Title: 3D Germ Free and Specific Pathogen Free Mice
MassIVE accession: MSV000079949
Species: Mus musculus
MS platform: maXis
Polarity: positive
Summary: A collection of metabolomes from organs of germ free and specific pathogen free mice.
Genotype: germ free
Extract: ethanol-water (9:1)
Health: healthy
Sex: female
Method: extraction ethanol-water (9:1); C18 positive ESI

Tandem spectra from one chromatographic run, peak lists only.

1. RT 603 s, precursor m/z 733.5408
87.043	18
125.144	15
133.090	18
184.073	72
184.104	18
185.073	21
188.912	14
193.198	14
222.136	17
240.885	17
293.175	14
309.184	17
337.126	15
349.163	16
356.751	15
369.035	14
373.190	17
377.187	15
401.089	17
415.208	16
465.310	15
472.330	18
505.846	15
561.372	19
594.621	14
645.789	15
675.503	21
733.545	100

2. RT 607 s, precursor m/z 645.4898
99.103	12
118.976	13
121.104	12
123.124	10
134.091	11
135.085	11
137.096	11
147.115	12
178.118	11
181.950	14
206.131	10
235.141	11
249.058	11
250.179	12
251.089	11
263.127	15
281.137	13
282.146	14
290.218	10
342.185	17
362.194	12
413.254	12
503.431	11
543.241	13
570.076	12
587.468	11
641.920	10
645.487	100

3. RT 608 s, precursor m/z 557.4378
87.044	8
176.065	4
185.889	4
203.103	6
210.190	4
218.105	5
223.068	4
232.903	5
237.108	4
259.115	4
283.174	4
295.109	5
319.326	5
321.119	4
355.165	7
357.233	4
415.359	4
453.297	4
469.312	5
473.390	4
475.373	4
498.324	5
515.315	4
519.077	4
552.767	4
554.376	5
555.317	6
557.439	100

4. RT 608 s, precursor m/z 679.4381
90.996	15
115.077	13
205.108	11
207.796	12
239.095	18
278.178	12
292.234	12
320.158	19
362.164	18
363.259	15
391.218	17
423.296	16
477.318	14
495.264	16
496.263	21
551.326	22
552.330	16
565.297	12
567.303	12
577.456	18
607.389	42
619.397	14
619.435	20
663.449	23
664.468	16
677.415	56
677.534	14
679.438	100

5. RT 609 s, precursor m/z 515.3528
123.118	9
136.081	8
143.079	8
162.997	7
189.008	7
228.958	7
230.150	9
237.261	7
245.140	8
256.257	7
276.001	8
283.265	9
288.825	7
312.922	7
313.228	7
331.199	7
349.237	7
415.322	7
432.333	10
469.312	8
470.316	8
497.401	8
511.793	7
512.319	7
513.334	7
513.409	100
513.503	8
515.355	45

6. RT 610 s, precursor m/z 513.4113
90.979	3
95.086	2
159.044	3
172.120	2
174.962	2
211.217	3
223.089	2
252.224	2
255.061	2
257.987	2
284.819	2
312.328	2
339.159	3
343.820	2
344.787	2
345.193	2
364.965	2
379.814	2
381.256	2
382.814	2
401.197	2
426.817	3
436.103	2
456.376	2
465.316	2
470.312	2
473.269	2
513.412	100

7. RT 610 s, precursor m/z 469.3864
83.085	4
95.093	4
101.046	4
147.084	4
161.137	3
162.059	4
176.118	4
188.096	3
190.909	4
193.116	4
194.128	3
215.108	3
226.217	3
233.115	3
270.334	3
275.107	3
284.816	4
311.156	3
352.332	3
375.418	3
381.326	3
396.215	3
403.386	4
422.409	4
425.791	3
466.533	3
467.356	4
469.385	100

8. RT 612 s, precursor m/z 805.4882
117.093	23
154.087	13
155.006	13
164.148	15
253.039	14
265.189	14
267.124	22
301.968	13
305.182	15
332.953	19
354.304	14
415.175	81
415.266	15
416.179	25
417.201	13
471.238	100
472.245	26
527.298	69
528.306	33
529.399	14
563.225	36
581.233	15
582.242	16
619.287	39
675.366	15
676.363	14
731.421	22
732.414	13

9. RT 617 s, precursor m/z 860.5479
117.090	9
163.111	9
200.120	10
238.107	10
249.165	10
321.204	10
342.174	9
361.185	9
385.416	10
403.250	9
458.233	9
471.233	11
481.840	10
502.388	9
527.299	20
563.226	10
591.407	11
592.645	10
619.282	10
619.343	9
625.388	9
689.498	10
692.477	11
731.408	14
786.035	9
856.564	10
857.531	11
860.549	100

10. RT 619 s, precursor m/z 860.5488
132.989	13
184.078	11
190.901	12
208.915	13
229.141	11
244.170	17
310.959	11
314.186	11
319.223	12
320.357	12
323.063	11
341.300	11
371.166	14
378.189	11
416.179	21
451.348	11
471.242	14
527.286	11
577.404	12
590.499	11
590.774	11
648.414	13
691.432	16
778.581	12
853.983	11
858.528	15
858.579	21
860.551	100

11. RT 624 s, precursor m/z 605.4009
107.970	10
116.116	10
137.098	9
179.072	17
180.116	9
197.080	20
207.065	17
213.108	9
225.078	23
227.091	23
293.224	9
300.219	10
308.148	10
335.249	9
385.112	9
415.837	10
422.663	10
443.436	9
490.309	25
493.277	17
494.283	16
513.423	9
545.390	19
546.391	15
547.403	18
602.441	59
603.440	28
605.404	100

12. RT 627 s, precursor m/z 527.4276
96.919	6
115.073	6
143.010	8
153.065	6
163.007	10
184.899	8
190.914	10
209.074	7
234.998	5
241.077	7
247.033	7
283.268	8
300.843	5
301.222	10
342.771	6
361.151	11
378.177	5
383.320	8
400.246	5
407.276	6
457.315	6
459.332	6
483.347	7
524.472	7
524.629	6
525.335	10
525.842	9
527.430	100

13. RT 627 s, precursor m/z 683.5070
104.110	22
117.091	24
119.095	19
123.087	20
139.079	20
157.125	20
203.128	28
216.138	22
228.096	20
249.112	22
262.144	51
291.149	23
299.008	19
308.149	65
335.210	20
347.183	20
404.213	21
420.255	20
433.327	19
455.309	25
495.271	21
519.361	100
520.361	28
607.398	25
608.444	24
663.449	22
681.573	22
683.505	79

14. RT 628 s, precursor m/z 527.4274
161.054	9
184.892	11
190.901	20
192.989	8
200.855	8
239.899	12
253.017	9
255.163	10
267.170	12
283.195	12
301.892	12
307.147	11
311.293	8
341.297	10
360.181	10
391.399	11
411.177	9
416.308	10
469.377	10
479.296	8
481.426	8
483.290	9
497.096	10
524.827	11
525.292	8
525.342	10
525.401	9
527.429	100

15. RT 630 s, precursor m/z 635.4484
157.090	17
170.059	13
240.093	16
248.137	12
248.873	12
295.270	16
300.130	13
318.266	15
332.990	14
340.999	16
361.197	15
363.175	14
409.182	50
414.096	16
427.171	13
471.365	14
482.549	16
503.298	18
521.304	22
523.330	34
526.395	15
578.457	16
593.005	12
598.371	15
613.072	13
633.434	100
633.514	22
635.448	76

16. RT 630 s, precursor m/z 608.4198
50.896	24
88.062	28
107.049	20
135.002	20
179.069	22
180.044	23
195.067	27
207.061	20
221.039	40
224.874	22
239.057	33
284.826	22
300.974	20
371.232	20
379.214	24
398.339	26
399.130	20
411.362	20
447.355	25
493.276	37
495.288	43
496.300	24
547.395	24
604.460	20
605.414	63
605.518	25
606.467	29
608.418	100

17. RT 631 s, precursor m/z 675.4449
64.040	14
87.048	15
99.101	13
115.120	19
117.092	21
147.125	15
157.125	17
169.044	14
193.005	14
206.141	16
215.167	27
229.138	17
233.191	17
233.907	13
248.134	17
283.097	14
324.122	15
429.297	15
429.754	14
453.200	16
458.301	16
510.948	15
523.470	15
545.371	14
672.514	19
673.456	25
673.523	26
675.443	100

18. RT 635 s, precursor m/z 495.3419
114.094	16
118.078	15
137.094	12
175.035	12
181.052	15
184.894	15
199.056	15
205.006	13
226.896	15
237.117	12
246.804	13
295.040	12
313.133	11
313.277	11
315.194	11
318.815	12
319.804	16
320.788	13
324.659	14
336.804	12
354.806	11
356.020	11
371.186	14
383.228	15
456.308	12
487.327	12
493.230	18
495.344	100

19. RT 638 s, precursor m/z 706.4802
107.965	38
177.108	31
203.112	30
206.920	33
221.000	37
244.169	38
291.116	31
297.287	30
315.208	33
332.191	32
336.181	35
336.772	30
411.800	31
446.710	33
451.466	34
473.804	34
495.267	32
533.477	31
596.906	31
624.484	38
625.478	42
634.898	30
646.467	80
647.465	41
648.463	37
704.496	31
704.968	59
706.488	100

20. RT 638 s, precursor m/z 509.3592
85.105	11
120.058	11
133.090	12
137.061	13
142.046	11
142.941	13
184.884	15
184.982	12
226.878	11
228.234	9
230.238	10
262.821	11
273.780	11
283.261	10
285.118	12
296.880	16
350.271	10
371.164	13
381.839	11
385.175	10
397.226	17
412.205	13
441.684	11
465.088	10
469.379	10
504.346	16
507.327	16
509.358	100

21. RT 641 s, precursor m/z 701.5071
157.131	9
177.167	6
196.841	7
226.953	8
259.176	10
261.166	6
319.217	6
375.188	9
381.893	6
397.225	7
429.281	9
459.332	11
459.383	6
460.317	7
470.338	7
487.310	6
495.329	7
503.300	6
589.366	9
589.398	12
590.390	14
593.344	6
625.498	7
633.443	9
646.460	8
698.448	9
699.441	8
701.506	100

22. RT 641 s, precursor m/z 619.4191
118.095	12
154.082	12
176.063	14
184.894	12
280.838	14
285.821	13
353.964	11
377.229	12
385.390	15
415.294	12
423.808	13
427.314	13
435.236	13
468.533	13
506.331	12
507.291	31
508.297	15
559.389	12
560.403	12
564.372	14
565.473	16
606.852	20
616.430	18
616.584	21
617.395	14
617.500	16
617.882	17
619.423	100

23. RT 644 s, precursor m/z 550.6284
94.875	15
125.100	15
133.083	11
142.946	19
144.899	12
155.012	13
178.976	15
193.080	14
210.052	11
216.102	13
252.881	13
282.281	12
319.192	15
331.211	11
338.328	12
352.246	11
369.204	15
383.195	13
385.268	11
418.253	12
441.224	31
459.293	14
475.252	11
481.016	12
489.397	15
547.379	11
548.425	12
550.633	100

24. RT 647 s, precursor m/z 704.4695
101.100	19
108.084	16
117.097	17
157.123	26
167.104	15
173.160	19
177.119	25
185.077	15
185.903	16
200.118	36
206.137	18
215.164	28
235.165	35
262.203	18
276.841	19
295.851	18
400.247	15
412.278	16
469.330	16
470.338	15
486.999	16
501.334	16
592.894	17
663.453	17
701.510	78
701.755	18
702.509	100
704.469	65

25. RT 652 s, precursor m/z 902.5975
109.091	11
117.088	11
131.034	12
163.152	13
184.075	11
285.128	13
303.123	13
307.119	11
332.841	12
335.013	12
352.985	11
368.971	12
402.735	12
429.087	12
462.251	11
477.334	15
501.382	13
533.267	12
698.938	12
700.952	13
785.341	12
812.347	12
840.576	13
843.571	13
863.397	14
876.495	11
900.581	15
902.595	100

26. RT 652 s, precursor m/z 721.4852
90.987	13
107.086	12
117.095	13
176.176	12
177.167	11
189.142	12
195.127	16
206.900	15
259.096	13
261.175	20
266.066	11
267.085	39
285.096	40
296.316	15
318.851	13
334.068	12
364.734	11
371.147	14
371.231	13
437.246	12
511.271	11
511.326	12
587.551	12
661.479	14
662.478	12
719.477	18
719.978	21
721.482	100

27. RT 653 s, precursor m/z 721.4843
87.041	12
123.047	16
164.921	15
190.896	13
214.061	12
229.111	16
249.077	12
249.890	13
250.090	12
264.845	13
267.094	31
279.194	14
285.098	31
311.208	14
313.193	15
319.200	13
331.247	13
361.185	13
455.161	15
478.738	16
587.555	17
587.590	16
609.361	13
661.467	22
662.475	15
685.442	12
719.465	38
721.490	100

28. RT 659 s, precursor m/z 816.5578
107.962	6
123.012	6
184.073	11
200.120	6
201.111	6
242.277	9
257.157	7
280.198	7
293.165	10
311.941	7
368.890	6
371.184	6
497.090	6
517.352	7
536.278	7
581.212	7
630.428	6
755.408	7
757.535	7
786.035	7
796.060	6
797.036	6
813.566	32
814.256	6
814.544	40
814.746	7
815.036	28
816.556	100

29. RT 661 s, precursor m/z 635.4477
82.947	4
162.997	5
216.988	4
220.141	4
227.031	4
254.293	3
283.258	6
283.315	4
304.193	4
322.199	4
370.121	4
385.233	4
409.186	8
411.193	5
477.086	4
482.527	6
495.121	4
513.886	4
521.307	10
522.308	4
523.322	13
524.325	10
566.569	4
576.449	4
579.373	4
632.397	4
633.430	43
635.446	100

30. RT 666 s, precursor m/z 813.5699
149.053	27
157.110	29
184.091	24
186.125	25
203.126	40
229.139	25
274.880	29
293.178	27
313.225	26
316.149	27
320.149	43
338.159	30
366.204	24
380.174	28
389.004	27
391.277	29
413.190	32
534.259	46
535.266	52
536.270	37
553.403	24
553.479	26
566.939	25
748.553	25
782.725	28
810.585	38
811.574	43
813.566	100

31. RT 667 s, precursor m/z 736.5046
124.829	11
127.987	12
237.077	12
239.093	24
240.096	15
244.975	15
255.091	11
255.160	10
280.901	12
281.103	12
293.177	12
417.252	11
449.206	15
451.242	10
492.334	11
553.390	10
563.365	12
621.349	11
674.467	12
675.471	23
676.473	13
689.453	11
733.490	52
733.985	21
734.512	48
734.684	12
734.995	17
736.506	100

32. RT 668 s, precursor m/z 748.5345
98.065	5
148.114	4
155.103	4
175.136	5
177.122	4
190.907	5
200.090	5
211.059	7
371.247	5
423.220	5
442.276	10
449.123	5
554.396	8
555.425	5
576.388	6
576.445	6
636.415	5
637.513	4
663.081	4
667.540	5
668.965	4
687.494	8
688.512	20
689.522	16
724.270	5
746.495	4
746.538	6
748.536	100

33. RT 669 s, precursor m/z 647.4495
173.000	7
175.133	8
235.132	8
237.874	6
282.313	7
283.847	7
286.176	7
291.120	8
304.155	6
319.188	6
322.164	7
350.158	10
378.212	8
406.233	14
433.235	8
435.294	8
457.298	7
490.351	8
505.387	7
518.343	10
536.376	6
574.443	8
644.505	11
644.604	10
645.478	7
645.521	7
645.569	9
647.450	100

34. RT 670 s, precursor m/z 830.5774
87.047	9
131.036	8
135.002	8
200.123	9
218.921	11
233.188	8
306.169	8
324.147	8
333.167	9
334.161	8
334.831	8
344.770	9
350.271	7
351.154	7
354.413	8
360.143	7
407.296	7
422.880	8
425.147	9
496.950	8
603.306	8
624.946	8
641.448	8
662.471	7
769.644	7
827.815	7
828.561	31
830.571	100

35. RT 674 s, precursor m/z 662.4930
107.967	9
110.939	9
147.086	9
171.013	13
208.997	11
225.968	9
226.889	10
226.952	10
279.020	10
285.821	9
293.178	9
296.180	9
308.181	10
321.135	10
339.285	12
357.154	12
421.300	9
421.306	14
438.229	9
478.327	10
507.155	11
515.349	9
533.672	9
550.378	23
551.359	11
591.374	10
594.362	9
662.491	100

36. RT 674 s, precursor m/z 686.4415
99.077	45
117.093	42
148.020	42
159.131	40
194.077	53
223.147	44
229.044	49
242.277	46
258.161	41
296.916	41
316.210	52
373.243	39
394.253	44
398.247	65
415.296	56
423.261	41
426.320	99
431.113	46
442.295	38
454.159	43
539.862	42
551.037	39
602.819	45
621.414	40
640.494	73
641.508	56
682.568	43
686.435	100

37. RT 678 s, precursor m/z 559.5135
112.117	14
117.088	11
120.014	16
135.004	16
146.090	12
150.932	14
176.062	15
207.899	12
236.172	13
281.193	13
287.984	17
295.071	13
367.182	14
381.050	13
396.084	14
399.239	11
449.289	21
457.273	21
479.381	13
502.401	12
513.349	15
515.316	42
515.446	11
516.335	13
555.635	12
556.432	13
557.495	15
559.514	100

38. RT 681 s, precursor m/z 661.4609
82.945	13
101.077	12
134.027	12
135.018	12
135.073	14
194.158	12
197.152	14
209.144	12
225.069	12
243.114	15
249.183	15
275.123	12
302.018	15
325.224	13
369.306	13
371.268	14
382.801	12
389.312	12
444.276	15
469.431	13
477.315	34
489.312	20
501.665	12
525.289	12
549.329	27
550.344	12
652.488	12
661.458	100

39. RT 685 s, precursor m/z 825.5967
71.008	14
185.085	12
190.903	10
207.154	10
216.922	11
282.004	10
287.208	12
298.145	10
309.111	11
350.148	27
364.167	12
369.891	13
371.192	12
389.206	25
411.925	11
451.162	11
454.279	11
477.316	13
478.318	13
486.353	18
511.216	10
529.307	10
553.388	10
607.437	15
609.443	10
618.031	10
823.757	11
825.593	100

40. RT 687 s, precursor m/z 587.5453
90.979	9
115.115	12
135.007	9
162.997	9
167.108	10
216.924	14
244.141	11
297.198	11
298.028	11
313.185	9
315.233	10
321.172	8
351.037	9
371.162	10
389.309	10
393.268	10
395.815	9
415.289	9
446.227	9
448.279	9
480.827	9
496.315	9
529.431	11
530.360	10
530.437	10
552.524	12
585.317	8
587.546	100

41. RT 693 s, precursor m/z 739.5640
87.048	17
117.838	18
124.090	24
184.890	21
215.147	18
229.006	17
250.881	17
269.159	17
285.121	17
290.136	43
306.140	17
308.149	100
309.150	24
314.271	17
323.046	17
351.202	19
356.216	19
431.124	19
575.428	76
576.431	21
684.493	18
684.532	20
736.452	30
736.472	25
736.489	28
737.459	18
737.507	21
739.566	52

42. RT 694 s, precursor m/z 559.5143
121.103	13
138.908	12
140.960	14
158.966	13
162.069	15
184.976	13
191.899	14
221.006	13
224.885	14
226.976	13
253.143	13
253.175	14
254.984	14
261.112	17
319.212	14
323.145	14
355.985	14
405.179	14
422.233	19
458.172	14
490.874	12
492.332	13
493.387	20
502.102	14
530.849	12
557.430	18
557.483	16
559.512	100

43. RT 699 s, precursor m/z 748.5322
134.020	16
160.031	16
177.119	18
200.953	14
206.894	15
219.128	18
252.098	16
298.973	21
320.137	15
340.775	16
381.237	19
397.855	17
401.133	17
419.102	14
421.295	16
436.730	14
443.059	15
497.215	15
538.324	20
577.385	15
666.523	33
667.546	21
668.539	21
687.485	16
688.510	84
709.382	26
745.533	31
748.543	100

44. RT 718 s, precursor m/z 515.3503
256.262	9
319.127	9
370.224	7
381.803	6
441.988	9
445.262	9
469.312	6
470.311	10
493.759	8
504.337	11
507.820	6
510.094	8
512.503	8
513.366	11
513.401	8
513.453	9
513.503	6
515.354	100

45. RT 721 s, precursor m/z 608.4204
148.981	5
176.068	4
195.127	4
203.067	4
243.292	4
263.237	5
265.105	5
281.108	4
287.192	5
299.067	4
300.299	3
310.305	4
327.337	4
340.769	4
357.170	4
371.217	4
399.217	4
407.201	5
475.283	4
492.388	3
505.330	4
521.277	4
549.428	5
560.851	4
588.382	4
605.427	4
606.392	4
608.420	100

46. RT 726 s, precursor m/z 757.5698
175.139	12
184.076	18
200.121	16
203.130	13
215.172	14
216.922	15
224.074	11
235.158	11
247.087	12
282.080	14
295.083	13
323.144	11
327.155	14
355.059	12
365.229	14
366.100	12
366.248	13
426.811	13
436.803	14
451.136	11
469.388	12
516.362	11
520.934	17
607.741	14
619.530	15
659.188	12
755.608	11
757.573	100

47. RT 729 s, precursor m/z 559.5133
141.932	16
143.826	13
176.062	19
183.064	15
184.987	16
201.018	15
202.854	18
206.891	15
215.126	16
226.959	15
227.957	15
235.086	14
236.967	15
242.279	17
255.241	15
275.011	16
282.074	14
298.986	13
358.179	15
384.858	20
416.298	16
434.857	16
487.317	17
493.083	13
513.340	13
517.329	14
557.496	19
559.511	100

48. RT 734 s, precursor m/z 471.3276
90.975	8
117.961	8
135.002	8
163.001	7
176.068	8
184.890	9
184.984	12
185.883	8
188.044	7
218.918	7
237.144	7
248.857	7
256.271	10
260.925	7
286.989	7
335.135	8
353.159	11
395.356	9
413.265	7
414.175	11
421.310	9
425.285	7
426.273	7
468.484	7
468.548	8
469.275	9
469.381	11
471.330	100

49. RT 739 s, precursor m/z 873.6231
120.992	29
157.120	26
192.034	32
207.106	26
226.954	43
226.998	28
341.105	26
362.164	29
362.989	29
365.136	42
376.154	26
391.973	25
395.057	28
430.891	28
441.007	28
464.904	29
516.304	26
529.500	26
535.330	29
553.380	29
592.326	29
602.164	28
611.772	27
808.629	29
870.361	29
870.597	55
871.610	34
873.631	100

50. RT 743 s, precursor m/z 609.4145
96.922	12
103.046	14
108.084	15
135.037	12
148.981	14
151.021	15
158.987	14
169.197	12
195.950	13
203.126	15
216.925	32
223.062	13
270.982	14
282.289	12
285.182	13
311.293	13
313.940	11
357.192	16
370.788	12
371.163	12
427.150	13
479.259	14
487.332	12
497.114	14
588.401	12
606.387	15
607.412	22
609.413	100

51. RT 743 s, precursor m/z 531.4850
82.947	16
90.980	13
125.138	13
131.009	12
132.909	16
135.002	13
158.958	21
221.086	13
222.273	11
226.955	24
255.090	11
270.979	11
276.944	11
278.192	11
282.275	13
315.018	12
357.145	11
363.293	11
385.175	12
395.239	13
397.000	12
419.339	12
450.307	12
467.136	11
471.347	10
471.382	14
492.458	11
531.484	100
